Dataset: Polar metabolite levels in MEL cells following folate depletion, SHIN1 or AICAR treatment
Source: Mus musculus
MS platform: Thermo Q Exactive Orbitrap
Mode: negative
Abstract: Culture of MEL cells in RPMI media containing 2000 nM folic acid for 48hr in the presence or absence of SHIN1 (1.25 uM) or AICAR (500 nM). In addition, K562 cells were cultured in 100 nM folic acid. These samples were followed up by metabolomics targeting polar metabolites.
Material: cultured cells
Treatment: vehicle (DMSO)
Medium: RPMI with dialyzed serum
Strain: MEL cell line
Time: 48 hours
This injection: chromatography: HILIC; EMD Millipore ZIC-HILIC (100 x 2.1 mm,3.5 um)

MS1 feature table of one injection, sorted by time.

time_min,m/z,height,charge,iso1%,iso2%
2.22,187.007,2.1e5,-,-,-
2.22,331.067,1.7e5,-,-,-
2.22,266.030,1.7e5,-,-,-
2.22,607.114,1.5e5,-,-,-
2.22,832.609,1.5e5,-,-,-
2.22,239.140,1.4e5,-,-,-
2.22,470.254,1.2e5,2,47,-
2.22,958.520,1.2e5,2,123,-
2.22,233.030,1.2e5,-,-,-
2.22,335.223,1.2e5,-,-,-
2.22,726.546,7.6e4,-,-,-
2.22,195.029,7.2e4,-,-,-
2.24,453.105,7.6e5,1,23,-
2.24,283.045,7.5e5,1,14,-
2.24,196.025,6.9e5,1,9,-
2.24,113.012,5.8e5,-,-,-
2.24,255.062,5.7e5,-,-,-
2.24,806.594,4.1e5,-,-,-
2.24,171.102,3.4e5,-,-,-
2.24,228.160,2.3e5,-,-,-
2.24,111.045,2.1e5,-,-,-
2.24,348.057,1.6e5,-,-,-
2.24,218.066,1.6e5,-,-,-
2.24,308.234,1.6e5,-,-,-
2.24,243.050,1.5e5,-,-,-
2.24,225.003,1.4e5,-,-,-
2.24,482.253,1.4e5,-,-,-
2.24,243.087,1.3e5,-,-,-
2.24,170.028,1.3e5,-,-,-
2.24,358.078,1.1e5,-,-,-
2.24,198.004,1.1e5,-,-,-
2.24,230.030,9.2e4,-,-,-
2.24,269.175,9.2e4,-,-,-
2.24,312.072,7.0e4,-,-,-
2.24,281.030,6.8e4,-,-,-
2.24,483.763,6.6e4,-,-,-
2.24,780.577,6.5e4,-,-,-
2.24,823.583,6.1e4,-,-,-
2.26,219.051,8.8e5,-,-,-
2.26,211.036,8.7e5,-,-,-
2.26,226.035,7.3e5,-,-,-
2.26,405.084,7.1e5,-,-,-
2.26,272.077,6.4e5,-,-,-
2.26,244.046,6.3e5,1,12,-
2.26,333.046,5.9e5,-,-,-
2.26,181.062,5.6e5,-,-,-
2.26,183.030,5.3e5,-,-,-
2.26,199.024,5.2e5,-,-,-
2.26,483.116,4.8e5,1,18,-
2.26,209.093,4.0e5,-,-,-
2.26,151.051,3.8e5,-,-,-
2.26,254.697,3.8e5,3,23,-
2.26,241.084,3.5e5,-,-,-
2.26,247.045,3.2e5,-,-,-
2.26,319.067,3.1e5,-,-,-
2.26,295.057,3.1e5,-,-,-
2.26,166.014,2.9e5,-,-,-
2.26,152.035,2.5e5,-,-,-
2.26,242.067,2.5e5,-,-,-
2.26,283.057,2.5e5,-,-,-
2.26,265.046,2.5e5,-,-,-
2.26,452.109,2.3e5,-,-,-
2.26,263.076,2.3e5,-,-,-
2.26,227.067,2.3e5,-,-,-
2.26,157.087,2.3e5,-,-,-
2.26,254.067,2.2e5,-,-,-
2.26,344.062,2.2e5,-,-,-
2.26,163.051,2.1e5,-,-,-
2.26,376.088,2.1e5,-,-,-
2.26,439.099,2.1e5,-,-,-
2.26,183.102,2.0e5,-,-,-
2.26,421.079,2.0e5,-,-,-
2.26,224.056,1.9e5,-,-,-
2.26,215.092,1.9e5,-,-,-
2.26,127.076,1.9e5,-,-,-
2.26,271.045,1.8e5,-,-,-
2.26,145.087,1.8e5,-,-,-
2.26,141.019,1.6e5,-,-,-
2.26,297.072,1.6e5,-,-,-
2.26,154.087,1.6e5,-,-,-
2.26,482.119,1.6e5,-,-,-
2.26,155.035,1.6e5,-,-,-
2.26,344.035,1.5e5,-,-,-
2.26,404.085,1.4e5,-,-,-
2.26,278.088,1.4e5,-,-,-
2.26,378.241,1.4e5,-,-,-
2.26,349.202,1.4e5,-,-,-
2.26,307.067,1.4e5,-,-,-
2.26,285.072,1.3e5,-,-,-
2.26,180.030,1.3e5,-,-,-
2.26,386.073,1.3e5,-,-,-
2.26,398.072,1.3e5,-,-,-
2.26,330.083,1.3e5,-,-,-
2.26,341.062,1.3e5,-,-,-
2.26,213.076,1.2e5,-,-,-
2.26,353.062,1.2e5,-,-,-
2.26,301.067,1.2e5,-,-,-
2.26,187.097,1.2e5,-,-,-
2.26,290.051,1.2e5,-,-,-
2.26,300.072,1.2e5,-,-,-
